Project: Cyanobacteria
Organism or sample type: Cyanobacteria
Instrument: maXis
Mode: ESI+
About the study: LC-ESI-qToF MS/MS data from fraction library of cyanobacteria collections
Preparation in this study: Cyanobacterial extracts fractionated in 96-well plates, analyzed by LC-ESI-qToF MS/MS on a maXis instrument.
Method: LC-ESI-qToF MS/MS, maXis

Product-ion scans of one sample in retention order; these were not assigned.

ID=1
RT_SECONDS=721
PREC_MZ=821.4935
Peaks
755.4338 4 | 753.4186 5 | 687.4337 11 | 686.4381 54
685.4341 100 | 685.1121 4 | 638.8353 4 | 488.3477 4
430.9263 7 | 383.2905 4 | 362.9247 5 | 353.0930 4
339.9301 4 | 287.1700 5 | 226.9525 11 | 163.1231 6
161.1077 10 | 160.1095 4 | 159.1569 4 | 158.0969 4
157.0848 7 | 156.1366 4

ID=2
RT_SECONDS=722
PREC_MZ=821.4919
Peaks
819.5430 5 | 726.4672 6 | 720.8577 5 | 710.6849 5
703.4543 5 | 688.4746 5 | 687.4492 12 | 686.4410 47
685.4354 100 | 673.1718 6 | 626.5348 6 | 529.5108 6
430.9148 7 | 362.9243 7 | 227.1286 7 | 226.9508 14
164.1441 7 | 162.1236 5 | 161.1044 5 | 157.0829 10
156.9858 5 | 80.1086 5

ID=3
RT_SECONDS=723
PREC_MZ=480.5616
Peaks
478.5205 16 | 478.3871 16 | 465.8840 15 | 448.0588 21
441.3788 18 | 430.9116 16 | 363.9354 16 | 345.1298 22
312.3223 20 | 298.3086 17 | 285.2984 30 | 284.3347 20
284.2919 33 | 271.2822 17 | 257.2706 15 | 256.2609 100
229.2321 18 | 228.2345 43 | 226.9520 18 | 174.9322 15
131.1242 16 | 100.1140 15

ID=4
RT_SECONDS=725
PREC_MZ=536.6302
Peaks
534.8261 30 | 534.5974 47 | 534.5305 28 | 534.3287 19
499.9680 24 | 472.1763 19 | 471.7864 19 | 467.2903 28
466.4907 23 | 453.7890 21 | 362.9294 21 | 354.3661 19
336.9293 31 | 284.2962 100 | 284.2480 26 | 226.9494 22
208.2075 20 | 185.0514 18 | 166.0916 19 | 158.9640 36
130.1171 18 | 104.9493 19

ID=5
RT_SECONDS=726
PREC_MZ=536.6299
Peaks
534.3204 25 | 533.8409 20 | 533.3348 26 | 520.5207 23
518.5601 20 | 492.5602 54 | 471.8038 20 | 469.3101 18
465.2241 19 | 434.8953 19 | 416.0743 20 | 366.9107 26
340.3574 18 | 335.3390 18 | 333.9558 20 | 285.3058 20
284.2944 100 | 270.9749 20 | 230.2491 24 | 226.9459 18
158.9691 18 | 86.8780 26

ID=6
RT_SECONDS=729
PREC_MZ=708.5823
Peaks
706.6296 55 | 705.4619 10 | 693.1776 8 | 665.4479 14
664.4579 29 | 663.4542 73 | 642.9159 8 | 609.3892 9
608.4019 11 | 607.4621 7 | 607.3871 33 | 553.3195 9
552.3316 26 | 551.3251 55 | 496.2702 25 | 495.2638 100
467.5346 9 | 440.2014 10 | 439.2052 16 | 426.4751 8
245.1246 7 | 226.9510 13

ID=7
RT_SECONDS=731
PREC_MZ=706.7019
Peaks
664.4598 27 | 663.4521 60 | 634.8896 16 | 607.3912 15
566.8962 25 | 552.3264 38 | 551.3292 73 | 498.9038 19
496.5968 16 | 496.2714 42 | 495.5642 18 | 495.2661 98
466.5320 21 | 440.2105 17 | 439.2049 17 | 431.9175 17
430.9143 72 | 383.1321 21 | 363.9323 16 | 362.9258 35
226.9508 100 | 158.9640 19

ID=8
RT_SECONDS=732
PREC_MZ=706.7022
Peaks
669.4645 14 | 664.4470 33 | 663.4486 96 | 660.4487 13
608.3959 19 | 607.3864 24 | 575.1154 20 | 551.3270 48
498.8991 18 | 495.2634 100 | 468.5503 14 | 467.5344 17
466.5348 17 | 439.2368 14 | 439.1970 25 | 431.9157 18
430.9115 75 | 362.9221 39 | 301.1727 16 | 266.2814 13
226.9506 78 | 158.9628 56

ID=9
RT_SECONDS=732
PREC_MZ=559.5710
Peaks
518.5010 69 | 516.2155 56 | 495.1203 60 | 422.8703 56
410.9668 58 | 395.3110 63 | 362.9263 69 | 358.9496 54
357.1403 56 | 354.8936 99 | 353.0480 54 | 330.8315 71
293.2133 79 | 285.1000 53 | 284.2876 69 | 255.0672 71
226.9472 100 | 221.9196 54 | 213.1803 61 | 171.1370 56
158.9611 51 | 121.0825 56

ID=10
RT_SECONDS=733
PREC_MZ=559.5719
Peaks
557.5891 42 | 557.4648 44 | 556.3312 43 | 525.3727 45
524.3562 58 | 521.7578 41 | 516.9921 42 | 514.4977 38
509.5407 38 | 474.3859 41 | 443.1391 50 | 428.6952 43
420.8817 39 | 401.8923 44 | 354.8852 57 | 353.0920 42
352.8929 100 | 308.2941 41 | 284.9133 74 | 277.0899 48
217.0758 42 | 158.9662 42

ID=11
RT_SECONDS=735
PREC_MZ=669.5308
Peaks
667.5991 22 | 667.4029 13 | 666.7071 18 | 665.9447 14
630.3663 27 | 629.3747 31 | 586.9697 13 | 568.4479 13
498.8891 17 | 466.5396 14 | 431.9191 15 | 430.9144 24
413.1789 13 | 362.9224 32 | 312.3000 15 | 294.9321 19
289.0976 12 | 270.8816 16 | 259.1309 14 | 226.9500 100
158.9624 23 | 147.0603 13

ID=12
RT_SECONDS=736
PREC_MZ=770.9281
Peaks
768.7604 8 | 768.5177 14 | 767.6685 11 | 767.6243 13
728.6051 9 | 707.6360 39 | 706.6310 93 | 634.8777 41
592.8431 8 | 566.8840 24 | 498.9009 63 | 494.5728 10
447.9153 9 | 430.9110 56 | 428.7457 9 | 362.9280 42
294.9379 9 | 227.9586 14 | 226.9503 100 | 226.9182 8
158.9662 23 | 112.1077 8

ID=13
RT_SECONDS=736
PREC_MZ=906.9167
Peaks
838.8253 14 | 771.8403 7 | 770.8512 21 | 706.6268 8
704.8889 6 | 702.8636 10 | 634.8732 19 | 594.2828 6
573.3322 5 | 569.0143 6 | 566.9834 7 | 520.2558 8
498.9021 10 | 495.2619 5 | 430.9144 8 | 392.8896 6
362.9248 26 | 294.9354 7 | 227.1431 6 | 226.9491 100
158.9639 19 | 149.1286 6

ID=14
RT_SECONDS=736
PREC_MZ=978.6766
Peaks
915.3155 9 | 892.2802 9 | 838.8442 16 | 770.8466 12
709.6265 9 | 707.6373 10 | 706.6253 23 | 702.8570 25
652.7499 10 | 566.8818 15 | 498.9183 9 | 466.5334 15
430.9068 17 | 363.9301 10 | 362.9264 33 | 351.2333 10
311.1979 9 | 294.9386 40 | 242.9206 8 | 226.9519 100
174.9399 9 | 158.9616 20

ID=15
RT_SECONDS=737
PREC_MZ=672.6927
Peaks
670.6520 34 | 670.4606 51 | 669.9653 63 | 669.4631 77
649.8113 30 | 640.4583 40 | 627.5212 33 | 566.8954 31
551.3328 35 | 535.3369 32 | 514.4776 34 | 500.7957 30
488.8016 32 | 478.8754 33 | 430.9095 71 | 404.9034 36
401.9341 30 | 399.1864 31 | 398.4195 30 | 362.9200 49
268.9609 32 | 226.9521 100

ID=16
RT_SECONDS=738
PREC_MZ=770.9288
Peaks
768.7457 8 | 728.6100 11 | 707.6391 42 | 706.6312 80
706.1198 8 | 704.6613 8 | 702.8676 11 | 634.8771 17
566.8891 34 | 498.9006 44 | 432.9055 11 | 430.9137 49
363.9262 16 | 362.9232 28 | 297.9999 8 | 226.9497 100
194.1217 8 | 184.1268 7 | 158.9639 49 | 148.1198 8
147.1117 8 | 108.0781 8

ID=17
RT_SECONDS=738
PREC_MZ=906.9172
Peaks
903.6765 7 | 903.5886 12 | 771.8630 8 | 770.8555 7
707.6292 13 | 706.2415 8 | 702.8589 13 | 661.2987 9
634.8790 24 | 589.8735 7 | 567.8818 7 | 566.8848 15
549.2184 10 | 498.8995 13 | 430.9151 19 | 362.9278 20
294.9410 11 | 277.1376 7 | 249.9646 7 | 226.9507 100
158.9635 30 | 114.8592 8

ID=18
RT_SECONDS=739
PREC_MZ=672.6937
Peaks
670.9561 28 | 670.4666 61 | 669.9665 51 | 669.4611 77
641.7563 19 | 630.8399 21 | 555.2546 20 | 552.0476 23
536.9814 19 | 499.1405 20 | 430.9153 20 | 404.9164 33
393.3953 21 | 373.1336 19 | 362.9207 26 | 346.2142 22
336.9218 29 | 278.2515 21 | 264.9264 19 | 263.1579 22
226.9520 100 | 158.9614 28

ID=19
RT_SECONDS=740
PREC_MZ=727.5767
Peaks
727.5720 2 | 687.4419 10 | 686.4388 39 | 685.5677 3
685.4358 100 | 226.9504 2

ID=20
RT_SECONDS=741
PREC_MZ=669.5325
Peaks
667.7236 15 | 641.0410 19 | 615.3196 15 | 613.2040 18
563.4335 15 | 498.9022 25 | 498.3763 17 | 430.9161 36
397.2527 17 | 362.9301 45 | 313.1497 16 | 298.3263 18
289.1701 17 | 267.9763 15 | 265.9574 15 | 227.9559 18
227.0806 15 | 226.9501 100 | 200.9534 14 | 177.0891 14
161.2045 14 | 161.0530 14

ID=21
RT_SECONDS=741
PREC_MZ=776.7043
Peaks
774.8805 15 | 773.4863 9 | 728.6151 10 | 707.6349 56
706.6299 100 | 644.7542 7 | 566.9102 8 | 520.5701 8
519.3134 8 | 507.1375 9 | 466.5354 8 | 374.2993 7
372.1696 7 | 362.9279 9 | 301.2063 7 | 294.9405 7
242.9211 7 | 238.0951 7 | 231.1979 8 | 226.9529 19
172.0887 8 | 118.1213 9

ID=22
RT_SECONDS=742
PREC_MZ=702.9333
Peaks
701.4019 14 | 699.9860 7 | 699.5914 6 | 669.9954 7
665.0090 7 | 663.4546 9 | 660.2661 7 | 634.8687 12
566.8911 26 | 540.7414 9 | 498.8974 20 | 497.3464 7
439.2011 12 | 432.9161 9 | 430.9147 79 | 362.9248 36
301.2250 7 | 294.9360 10 | 262.1790 8 | 228.9524 10
226.9503 100 | 158.9629 41

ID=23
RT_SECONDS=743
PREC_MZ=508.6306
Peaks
506.5638 54 | 505.5481 57 | 466.5107 32 | 441.1657 39
439.2514 40 | 439.1464 79 | 371.1621 71 | 318.7208 37
306.8971 33 | 284.2990 35 | 256.2611 54 | 255.2910 33
242.2803 36 | 233.1115 31 | 232.1161 38 | 226.9512 100
224.1107 40 | 172.9831 39 | 158.9669 92 | 156.1820 43
135.0638 43 | 102.0047 37

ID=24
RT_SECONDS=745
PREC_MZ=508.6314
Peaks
506.5647 97 | 505.5328 41 | 505.3418 34 | 492.5155 42
474.2826 43 | 471.3881 31 | 455.2211 32 | 441.3069 32
430.9107 35 | 389.1667 35 | 379.7490 52 | 371.1660 45
340.9680 33 | 284.2971 75 | 270.3172 62 | 257.2635 38
256.2974 32 | 256.2701 100 | 226.9544 57 | 226.2581 37
168.9976 32 | 158.9649 31

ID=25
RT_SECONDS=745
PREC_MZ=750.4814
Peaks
748.8712 8 | 747.8518 21 | 747.5774 11 | 746.8500 44
713.3978 14 | 712.3753 13 | 711.3845 56 | 710.3912 49
709.3828 100 | 686.4345 27 | 685.4429 8 | 678.4932 8
542.7082 9 | 538.9508 9 | 492.8865 9 | 476.8557 9
430.9108 10 | 362.9443 9 | 305.2480 9 | 296.1600 8
226.9507 14 | 175.9613 9

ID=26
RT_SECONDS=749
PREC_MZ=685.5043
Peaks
683.4339 68 | 666.6523 43 | 665.4609 45 | 648.6287 100
611.8748 44 | 570.6356 42 | 570.3220 42 | 532.3857 42
508.5692 46 | 430.9059 85 | 379.9214 42 | 352.8434 56
321.1758 43 | 288.1595 45 | 284.2581 42 | 282.2824 49
279.1852 42 | 274.1448 44 | 254.2836 46 | 242.9182 43
226.9512 88 | 158.9602 79

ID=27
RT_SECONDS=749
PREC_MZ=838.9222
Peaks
770.8458 8 | 707.6264 10 | 706.6317 17 | 703.8583 10
702.8666 18 | 670.0679 5 | 634.8732 16 | 589.4438 5
567.8940 8 | 566.8870 22 | 502.4627 5 | 498.9002 13
476.4448 5 | 467.1357 5 | 430.9127 32 | 421.3058 5
397.2212 5 | 362.9240 16 | 315.0753 5 | 291.1938 5
227.9565 5 | 226.9509 100

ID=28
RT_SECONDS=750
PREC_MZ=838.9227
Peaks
772.9277 8 | 770.9264 16 | 708.6989 6 | 707.7101 6
706.7527 11 | 706.7050 25 | 703.9332 6 | 702.9405 35
634.9395 21 | 574.2295 4 | 567.9466 10 | 566.9461 32
499.9801 5 | 498.9556 13 | 430.9572 35 | 367.3283 4
363.9711 7 | 362.9623 17 | 294.9684 11 | 227.9839 8
226.9751 100 | 158.9796 8
